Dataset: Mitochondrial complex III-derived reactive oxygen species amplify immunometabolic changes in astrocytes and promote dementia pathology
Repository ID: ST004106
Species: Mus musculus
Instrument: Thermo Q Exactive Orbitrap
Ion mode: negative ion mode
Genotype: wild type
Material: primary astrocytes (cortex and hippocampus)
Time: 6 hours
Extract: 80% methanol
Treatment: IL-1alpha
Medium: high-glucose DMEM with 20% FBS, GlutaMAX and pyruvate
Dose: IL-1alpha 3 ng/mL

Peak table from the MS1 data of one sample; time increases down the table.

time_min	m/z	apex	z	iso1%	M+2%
14.99	314.905	3.1e5	-	-	-
14.99	368.999	7.4e4	-	-	-
14.99	225.999	5.5e4	-	-	-
14.99	262.057	2.9e4	-	-	-
14.99	173.045	2.9e4	-	-	-
15.01	217.003	8.0e4	-	-	-
15.01	456.847	3.0e4	-	-	-
15.01	185.057	2.8e4	-	-	-
15.04	276.937	1.7e5	-	-	-
15.04	396.895	5.1e4	-	-	-
15.04	358.940	3.8e4	-	-	-
15.06	456.833	4.5e4	-	-	-
15.06	454.839	3.0e4	-	-	-
15.06	278.934	2.7e4	-	-	-
15.08	205.035	8.1e4	-	-	-
15.08	175.025	7.2e4	-	-	-
15.08	338.048	5.5e4	-	-	-
15.08	114.936	5.4e4	-	-	-
15.08	279.072	2.7e4	-	-	-
15.08	320.971	2.6e4	-	-	-
15.10	336.887	1.5e5	-	-	-
15.10	190.952	3.2e4	-	-	-
15.10	239.982	3.0e4	-	-	-
15.10	308.057	2.8e4	-	-	-
15.10	128.018	2.7e4	-	-	-
15.12	298.931	9.9e4	-	-	-
15.12	298.919	8.2e4	-	-	-
15.12	276.895	5.5e4	-	-	-
15.12	175.946	4.7e4	-	-	-
15.12	282.957	3.9e4	-	-	-
15.12	304.060	3.5e4	-	-	-
15.12	280.909	3.4e4	-	-	-
15.12	414.852	3.3e4	-	-	-
15.12	374.914	3.1e4	-	-	-
15.14	356.861	5.0e4	-	-	-
15.14	320.984	3.9e4	-	-	-
15.17	334.879	7.5e4	-	-	-
15.17	304.188	6.3e4	-	-	-
15.17	434.864	6.0e4	-	-	-
15.17	380.922	3.5e4	-	-	-
15.17	404.053	3.1e4	-	-	-
15.17	396.853	2.6e4	-	-	-
15.19	432.970	1.5e5	-	-	-
15.19	244.997	8.2e4	-	-	-
15.19	304.079	3.4e4	-	-	-
15.19	258.926	2.9e4	-	-	-
15.19	316.890	2.9e4	-	-	-
15.21	215.981	7.4e4	-	-	-
15.21	198.959	2.5e4	-	-	-
15.21	155.035	2.5e4	-	-	-
15.23	238.910	3.5e4	-	-	-
15.23	353.004	3.0e4	-	-	-
15.23	110.036	2.5e4	-	-	-
15.25	260.963	1.2e5	-	-	-
15.25	370.020	1.1e5	-	-	-
15.25	342.966	4.6e4	-	-	-
15.25	137.940	3.1e4	-	-	-
15.25	230.151	3.1e4	-	-	-
15.27	418.877	3.5e4	-	-	-
15.27	176.944	3.4e4	-	-	-
15.32	514.284	1.6e5	-	-	-
15.34	464.098	9.1e4	-	-	-
15.34	193.952	3.3e4	-	-	-
15.34	96.966	2.9e4	-	-	-
15.34	485.198	2.8e4	-	-	-
15.34	191.035	2.7e4	-	-	-
15.34	178.884	2.6e4	-	-	-
15.36	264.952	1.7e5	-	-	-
15.36	739.906	5.5e4	-	-	-
15.36	194.901	2.7e4	-	-	-
15.36	380.935	2.5e4	-	-	-
15.38	641.928	1.8e5	1	28	-
15.38	156.912	1.5e5	-	-	-
15.38	302.482	1.1e5	-	-	-
15.38	605.972	7.8e4	-	-	-
15.38	158.910	7.2e4	-	-	-
15.38	625.956	6.6e4	-	-	-
15.38	761.888	5.2e4	-	-	-
15.38	289.461	4.2e4	-	-	-
15.38	242.080	2.6e4	-	-	-
15.40	442.017	1.4e5	-	-	-
15.40	274.872	1.1e5	-	-	-
15.40	320.461	9.3e4	-	-	-
15.40	154.965	9.0e4	-	-	-
15.40	236.902	7.7e4	-	-	-
15.40	135.031	3.9e4	-	-	-
15.40	440.413	2.7e4	-	-	-
15.42	272.471	1.6e5	-	-	-
15.42	314.880	9.9e4	-	-	-
15.42	429.422	3.2e4	-	-	-
15.42	130.039	2.9e4	-	-	-
15.42	272.924	2.8e4	-	-	-
15.42	174.937	2.8e4	-	-	-
15.42	255.913	2.5e4	-	-	-
15.45	663.911	9.7e4	1	25	-
15.45	543.948	5.1e4	-	-	-
15.45	386.033	3.2e4	-	-	-
15.45	643.928	3.0e4	-	-	-
15.45	226.942	2.9e4	-	-	-
15.47	252.924	3.0e5	-	-	-
